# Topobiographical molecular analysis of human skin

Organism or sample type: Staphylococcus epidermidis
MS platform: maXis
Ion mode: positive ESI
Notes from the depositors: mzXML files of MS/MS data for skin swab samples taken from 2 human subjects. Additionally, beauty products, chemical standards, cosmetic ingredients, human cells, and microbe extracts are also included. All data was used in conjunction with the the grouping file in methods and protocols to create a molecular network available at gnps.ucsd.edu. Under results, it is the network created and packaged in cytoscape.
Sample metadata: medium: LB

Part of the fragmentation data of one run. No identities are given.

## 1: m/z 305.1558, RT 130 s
151.0432[146]
176.8826[113]
190.0923[134]
193.0295[120]
207.0558[105]
212.8423[103]
214.9220[137]
220.0667[105]
220.8741[290]
228.0870[115]
240.8770[115]
265.0988[108]
266.8718[103]
280.0044[108]
282.0282[129]
285.0859[129]
296.8714[103]
300.1152[113]
301.1877[129]
303.1064[141]
303.1791[108]
305.1558[999]

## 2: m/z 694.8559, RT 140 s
122.0605[140]
204.0759[127]
231.0734[129]
303.1099[111]
323.0074[124]
338.1289[119]
391.0872[153]
419.7355[127]
427.2788[100]
543.2712[121]
561.4491[140]
578.8490[119]
602.5676[177]
625.9312[155]
642.2679[119]
649.4148[129]
678.2167[113]
686.4928[169]
691.9544[134]
692.6923[158]
693.0901[179]
694.8635[999]

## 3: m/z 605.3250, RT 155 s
184.0724[688]
222.1191[716]
259.1465[729]
274.1678[661]
362.1029[702]
383.2059[716]
461.2409[675]
485.2914[783]
486.7295[769]
501.5799[769]
522.7745[661]
552.8067[702]
553.9202[796]
570.2156[756]
570.3201[945]
579.9836[985]
580.0411[661]
588.2513[999]
588.2996[864]
589.1103[850]
594.6409[823]
601.1039[945]

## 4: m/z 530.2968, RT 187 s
120.0844[128]
136.0550[118]
147.0370[153]
147.1142[121]
174.1266[109]
201.0866[118]
229.1521[999]
230.1541[178]
302.1546[118]
348.8552[109]
371.1991[113]
376.2211[153]
385.0692[123]
409.9730[126]
462.8398[121]
473.9883[116]
492.5608[126]
497.2331[145]
501.2593[113]
504.5241[168]
512.2732[109]
526.2363[158]

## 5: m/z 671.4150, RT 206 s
175.0911[141]
195.1214[117]
209.0910[141]
326.1571[117]
358.2166[115]
370.1785[141]
376.2209[169]
399.7365[115]
430.2111[138]
454.2412[138]
473.2756[999]
474.2805[492]
587.0316[115]
587.8029[115]
591.6232[122]
618.2325[162]
633.9882[122]
660.9966[120]
663.1307[160]
668.8330[157]
669.4504[150]
669.7437[162]

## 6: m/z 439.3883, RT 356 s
202.9779[74]
217.0149[74]
221.0179[95]
257.7831[83]
258.1504[83]
265.2536[132]
266.2555[90]
326.8148[81]
345.8861[94]
355.1578[92]
368.4548[79]
370.8294[83]
380.3130[558]
381.3125[214]
384.8118[88]
386.0417[88]
387.1320[76]
391.7839[104]
396.3440[104]
403.3314[74]
437.0114[76]
439.3901[999]

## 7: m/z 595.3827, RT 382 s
120.0801[108]
159.0567[83]
192.9992[86]
230.1131[129]
256.0775[156]
278.8576[115]
287.1517[72]
421.1713[90]
467.1201[72]
468.9186[104]
478.8766[95]
484.3412[88]
488.1964[79]
491.9123[133]
510.2362[79]
517.1873[83]
523.2999[79]
531.5468[90]
536.6212[72]
556.5964[120]
592.3009[97]
595.3794[999]

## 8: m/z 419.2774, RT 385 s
133.9659[152]
147.0781[94]
152.0005[101]
239.9551[81]
253.0945[101]
262.1281[127]
281.9215[84]
307.8969[150]
316.2623[81]
327.0306[140]
335.1478[132]
348.9965[137]
353.1329[119]
371.1550[96]
373.1293[129]
373.1809[107]
376.3304[114]
376.8128[132]
379.1289[76]
383.2762[81]
390.1794[104]
419.2806[999]

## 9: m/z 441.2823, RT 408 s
236.9055[67]
243.8310[53]
249.9183[50]
268.9829[75]
276.1474[49]
284.0762[89]
300.3635[61]
304.3509[56]
319.0095[60]
341.2339[60]
352.0835[49]
363.2697[51]
374.2075[56]
374.2690[112]
374.3652[51]
374.8772[51]
376.0642[84]
380.9629[52]
381.2619[53]
407.1470[51]
424.0333[80]
441.2807[999]

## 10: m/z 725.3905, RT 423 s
176.0307[146]
209.0871[130]
215.1030[130]
320.1116[130]
446.6771[135]
487.4803[160]
496.5638[130]
551.5033[999]
552.5048[544]
553.5159[171]
569.9785[130]
616.8687[133]
620.6930[152]
631.0123[165]
634.2889[130]
673.9764[149]
691.0886[138]
706.1473[141]
708.6335[141]
709.4174[130]
722.1399[141]
722.5010[168]

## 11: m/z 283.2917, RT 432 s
97.0988[262]
110.1052[282]
149.1257[315]
166.0346[322]
167.1410[295]
170.1577[389]
191.1799[295]
198.2315[282]
205.1999[282]
208.0760[335]
209.1906[255]
225.1320[335]
226.2166[490]
233.9029[302]
240.0876[288]
240.9235[295]
247.2409[999]
248.2428[584]
261.1631[275]
265.2496[671]
266.2612[268]
281.1707[262]

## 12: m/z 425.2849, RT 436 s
169.9788[104]
172.0674[129]
182.8898[82]
183.0351[118]
200.9373[115]
201.0219[112]
213.8825[161]
277.1498[82]
302.1413[120]
315.1209[85]
315.9618[85]
322.8825[129]
337.2410[112]
341.0135[115]
346.7819[90]
366.2211[118]
367.2342[99]
369.2914[123]
376.2802[131]
380.9940[161]
423.2023[90]
425.2910[999]

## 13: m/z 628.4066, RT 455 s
213.0108[320]
254.1335[327]
322.1856[269]
371.2241[237]
372.2402[327]
382.9064[250]
390.2698[275]
416.3159[320]
480.7195[295]
482.0242[231]
497.1047[231]
502.1416[282]
514.2786[237]
532.1523[359]
547.8054[288]
581.0142[237]
612.1504[256]
618.8016[256]
625.8818[295]
626.3447[378]
626.6434[333]
628.4104[999]

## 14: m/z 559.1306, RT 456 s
209.0526[88]
219.0766[78]
283.1083[74]
291.2103[70]
302.2208[82]
321.1195[78]
374.2690[101]
381.9807[117]
417.1076[86]
434.0065[74]
439.3513[82]
465.7499[80]
475.1887[72]
481.3040[70]
503.7027[88]
517.2597[93]
519.1114[74]
528.8723[76]
551.2742[82]
553.3495[84]
557.4180[76]
559.1318[999]

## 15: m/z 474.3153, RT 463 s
208.1850[102]
231.0554[99]
255.9503[109]
281.1740[109]
296.2038[136]
302.8677[104]
355.1241[104]
363.1812[273]
387.1407[114]
405.1670[102]
417.0833[139]
419.8906[131]
425.3244[104]
453.3771[119]
458.7287[124]
469.3193[109]
471.3302[179]
471.3699[134]
472.2914[154]
472.3257[174]
472.7336[104]
474.3197[999]

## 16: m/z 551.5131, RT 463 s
216.0404[841]
232.1420[894]
269.0155[912]
281.0239[771]
288.7886[649]
288.8833[824]
295.1982[701]
298.3435[771]
329.9902[824]
408.6694[789]
409.0032[999]
409.1721[789]
457.2177[666]
469.0005[789]
484.1181[736]
491.4096[807]
507.3023[684]
508.4408[877]
513.0345[719]
529.2566[701]
548.4899[754]
549.1655[701]

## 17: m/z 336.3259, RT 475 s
97.1027[168]
111.1199[138]
114.0904[198]
121.0996[390]
125.1296[127]
126.0903[149]
149.1315[190]
161.1430[184]
164.9242[133]
198.1840[152]
212.1959[271]
231.2156[130]
235.2094[133]
240.2294[173]
263.2323[135]
277.2856[144]
280.1610[168]
301.2883[171]
302.2861[225]
319.3013[999]
320.2973[162]
336.3286[173]

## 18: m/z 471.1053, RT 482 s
102.1124[93]
116.0542[263]
128.1409[95]
167.0639[91]
171.1008[113]
172.1148[197]
173.1230[138]
208.0674[77]
214.1357[116]
268.0181[256]
286.0388[113]
289.0456[127]
329.1670[100]
331.3247[95]
358.3120[106]
400.8429[106]
422.2945[102]
424.2996[91]
434.1392[118]
468.4697[79]
469.3129[184]
471.1039[999]

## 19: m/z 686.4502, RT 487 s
188.1096[97]
227.1299[105]
263.1564[89]
287.0978[84]
336.2665[101]
348.8814[84]
350.2722[87]
359.0403[87]
360.3242[95]
361.1122[89]
364.1953[93]
381.2969[163]
415.2332[103]
445.9712[95]
569.9975[95]
613.0808[99]
642.4044[89]
651.8960[115]
675.9917[130]
683.9670[200]
684.4702[117]
686.4496[999]

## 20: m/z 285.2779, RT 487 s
100.0230[316]
123.0404[309]
137.1266[265]
173.1492[330]
175.0254[198]
200.8612[257]
202.1853[375]
220.1199[330]
227.1899[301]
229.2119[309]
233.0155[265]
243.8993[228]
244.1013[206]
246.8809[154]
255.0919[250]
262.3053[162]
272.1497[301]
281.8447[235]
282.1921[235]
283.1418[220]
283.2556[330]
285.2809[999]

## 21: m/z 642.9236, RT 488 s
178.1122[130]
255.1046[97]
284.2841[122]
309.2210[97]
309.2560[108]
310.3061[119]
323.2221[205]
325.2599[144]
377.3072[97]
444.3472[144]
463.7947[130]
475.8133[111]
575.5142[111]
604.7963[166]
618.8314[153]
631.9520[164]
639.9412[261]
640.3141[161]
640.4454[133]
640.5255[111]
640.9332[139]
642.9287[999]

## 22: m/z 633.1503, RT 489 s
210.1151[74]
223.0628[72]
263.1209[65]
301.0636[96]
341.3074[67]
343.2576[83]
351.3301[74]
364.2446[84]
402.9841[83]
406.3408[88]
437.2236[93]
452.2598[72]
461.0148[65]
484.8623[91]
495.0891[67]
533.3275[72]
605.9120[109]
605.9756[65]
613.2089[79]
629.9236[100]
631.4426[170]
633.1471[999]

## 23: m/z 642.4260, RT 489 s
142.9634[72]
177.1129[80]
243.1544[69]
284.3009[74]
300.2635[72]
353.2638[67]
373.7306[72]
419.3203[61]
425.3162[62]
453.1781[69]
465.2479[70]
466.2694[78]
542.1735[66]
583.5050[69]
597.4672[66]
631.4121[91]
632.4270[61]
639.9480[75]
639.9636[86]
640.4337[99]
640.4701[121]
642.4269[999]

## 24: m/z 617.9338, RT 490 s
211.2496[381]
217.1966[463]
221.1332[494]
230.0015[484]
268.1127[484]
321.3084[463]
329.2413[536]
331.3356[463]
336.2592[639]
341.2413[371]
366.2630[515]
450.1179[505]
468.9273[402]
483.2914[474]
505.3466[474]
526.3004[412]
609.4126[947]
609.9237[494]
610.4244[556]
614.8845[628]
615.4025[412]
617.9295[999]

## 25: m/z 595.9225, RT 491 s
96.9205[267]
177.1077[390]
190.9023[335]
263.2338[301]
265.1671[287]
319.6884[260]
336.2702[452]
337.8915[349]
357.0607[301]
426.3464[253]
443.2788[260]
543.3597[404]
569.3329[267]
573.3691[294]
579.3998[308]
579.4810[301]
587.3971[301]
592.8626[274]
593.5359[630]
594.3652[267]
594.4084[267]
595.9160[999]

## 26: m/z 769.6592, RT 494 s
184.8883[90]
200.9824[53]
205.0176[51]
233.0793[55]
290.1456[61]
318.9917[51]
362.7619[53]
371.1589[50]
395.2480[47]
396.2649[46]
396.3230[999]
397.2751[72]
397.3244[283]
398.3255[130]
429.2877[64]
540.6833[47]
581.8439[62]
608.3035[64]
611.0683[71]
613.4207[53]
734.3017[71]
767.4807[119]

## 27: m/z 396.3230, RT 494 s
130.9468[101]
139.9615[83]
144.0809[92]
169.0569[99]
175.0149[94]
194.9937[106]
203.1083[106]
213.0689[106]
236.0125[96]
256.2686[96]
295.1914[62]
321.7435[108]
324.1418[71]
327.2213[85]
349.2418[67]
368.2564[103]
379.2878[46]
396.3232[999]

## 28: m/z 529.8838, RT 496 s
192.7782[548]
195.1132[693]
210.1151[758]
255.9280[661]
354.2701[822]
371.1206[548]
373.2962[661]
382.0196[645]
385.3583[532]
395.2258[967]
396.3242[677]
430.7353[580]
430.8055[596]
450.1348[999]
463.2509[677]
468.2686[645]
511.3780[596]
518.8849[677]
521.3604[902]
527.3915[628]
528.3099[661]

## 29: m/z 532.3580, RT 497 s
199.1230[90]
200.8584[68]
359.2438[99]
364.1801[54]
380.1210[79]
413.2739[59]
439.1512[72]
461.1728[68]
471.9427[77]
472.3532[93]
473.3998[54]
512.4310[54]
516.3509[56]
517.4316[82]
519.9183[59]
521.3608[70]
522.3883[72]
529.3672[88]
529.4122[82]
529.8425[84]
530.3782[126]
532.3603[999]

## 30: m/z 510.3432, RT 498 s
177.1077[126]
210.1180[126]
271.2318[117]
312.3204[115]
341.3100[136]
346.7930[85]
348.8925[136]
352.8453[82]
367.8176[79]
381.2930[106]
424.8282[128]
457.3156[98]
465.3122[87]
495.2928[112]
499.3484[166]
501.3263[123]
503.3813[98]
507.3181[85]
507.3741[109]
508.4005[98]
508.5933[96]
510.3447[999]
